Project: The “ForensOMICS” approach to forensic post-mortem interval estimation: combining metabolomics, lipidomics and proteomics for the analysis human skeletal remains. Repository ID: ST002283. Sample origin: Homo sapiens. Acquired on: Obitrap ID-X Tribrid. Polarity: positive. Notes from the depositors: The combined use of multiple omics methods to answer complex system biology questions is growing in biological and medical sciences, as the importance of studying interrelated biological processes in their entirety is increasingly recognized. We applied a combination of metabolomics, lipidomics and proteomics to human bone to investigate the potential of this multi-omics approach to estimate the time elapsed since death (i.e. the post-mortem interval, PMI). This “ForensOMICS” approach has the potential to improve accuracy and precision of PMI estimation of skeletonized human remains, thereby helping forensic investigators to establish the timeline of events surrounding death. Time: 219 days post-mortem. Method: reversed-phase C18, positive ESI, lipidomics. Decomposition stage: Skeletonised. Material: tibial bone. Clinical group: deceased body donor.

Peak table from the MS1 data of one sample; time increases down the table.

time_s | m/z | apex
8 | 663.4543 | 5.2e5
8 | 680.4773 | 4.6e5
10 | 627.4358 | 1.7e5
33 | 902.1257 | 4.9e5
33 | 1052.7652 | 3.0e5
33 | 815.0768 | 2.9e5
33 | 735.0221 | 2.9e5
33 | 637.1143 | 2.6e5
33 | 1096.7907 | 2.5e5
33 | 864.6236 | 2.3e5
33 | 598.4519 | 2.3e5
33 | 642.5144 | 2.3e5
33 | 642.1115 | 2.0e5
33 | 651.9852 | 1.8e5
33 | 954.1496 | 1.7e5
33 | 450.3792 | 1.7e5
39 | 708.5112 | 4.8e5
39 | 880.6133 | 3.1e5
39 | 511.4395 | 2.0e5
43 | 509.6983 | 2.1e5
44 | 612.7602 | 2.5e5
44 | 801.0611 | 1.7e5
47 | 924.1383 | 2.9e5
47 | 607.7632 | 2.7e5
57 | 510.4361 | 7.3e5
57 | 992.7436 | 4.7e5
57 | 860.6650 | 4.4e5
57 | 1080.7960 | 4.4e5
57 | 554.4620 | 4.2e5
57 | 717.5204 | 3.6e5
57 | 923.6363 | 3.6e5
57 | 866.0967 | 3.0e5
57 | 761.5460 | 2.7e5
57 | 922.6658 | 2.5e5
57 | 844.5852 | 2.3e5
57 | 378.3215 | 2.0e5
57 | 627.7701 | 1.8e5
57 | 651.9851 | 1.7e5
57 | 624.9566 | 1.7e5
61 | 597.7503 | 3.1e5
66 | 622.4394 | 2.9e5
66 | 524.7084 | 2.6e5
66 | 666.4656 | 2.3e5
66 | 674.5005 | 2.3e5
66 | 629.9715 | 2.0e5
66 | 465.3774 | 1.7e5
68 | 510.4361 | 6.5e5
68 | 598.4883 | 3.2e5
68 | 469.3608 | 2.9e5
68 | 642.5144 | 2.2e5
68 | 637.1140 | 2.1e5
68 | 612.5039 | 1.9e5
68 | 696.0111 | 1.6e5
71 | 524.3743 | 5.0e5
71 | 844.0832 | 3.5e5
71 | 905.6944 | 3.0e5
71 | 684.5610 | 2.4e5
71 | 572.9330 | 2.3e5
71 | 1125.8253 | 2.3e5
71 | 564.0710 | 2.1e5
71 | 572.4629 | 2.0e5
71 | 1009.7420 | 2.0e5
71 | 519.7113 | 1.9e5
71 | 771.5512 | 1.8e5
78 | 667.4217 | 1.7e5
81 | 557.4444 | 6.3e5
81 | 778.5460 | 4.7e5
81 | 553.7245 | 4.4e5
81 | 568.7341 | 3.4e5
81 | 421.3526 | 3.2e5
81 | 793.0633 | 2.8e5
81 | 728.5874 | 2.7e5
81 | 616.9587 | 2.4e5
81 | 480.4259 | 2.4e5
81 | 646.9700 | 2.1e5
81 | 965.7165 | 2.1e5
81 | 968.1644 | 2.1e5
81 | 510.0328 | 2.0e5
81 | 602.9433 | 1.9e5
81 | 686.5401 | 1.9e5
81 | 583.7437 | 1.9e5
81 | 668.9831 | 1.8e5
81 | 548.3927 | 7.9e5
81 | 466.4100 | 7.4e5
81 | 510.4359 | 6.6e5
81 | 858.0994 | 6.5e5
81 | 628.4985 | 5.8e5
81 | 364.3422 | 5.5e5
81 | 572.4314 | 5.4e5
81 | 483.3759 | 5.3e5
81 | 814.5746 | 5.0e5
81 | 526.3943 | 4.8e5
81 | 422.3480 | 4.5e5
81 | 554.4620 | 4.5e5
81 | 821.5687 | 4.5e5
81 | 904.6909 | 4.3e5
81 | 510.3997 | 3.8e5
81 | 673.4938 | 3.7e5
81 | 865.5948 | 3.6e5
81 | 583.0751 | 3.6e5
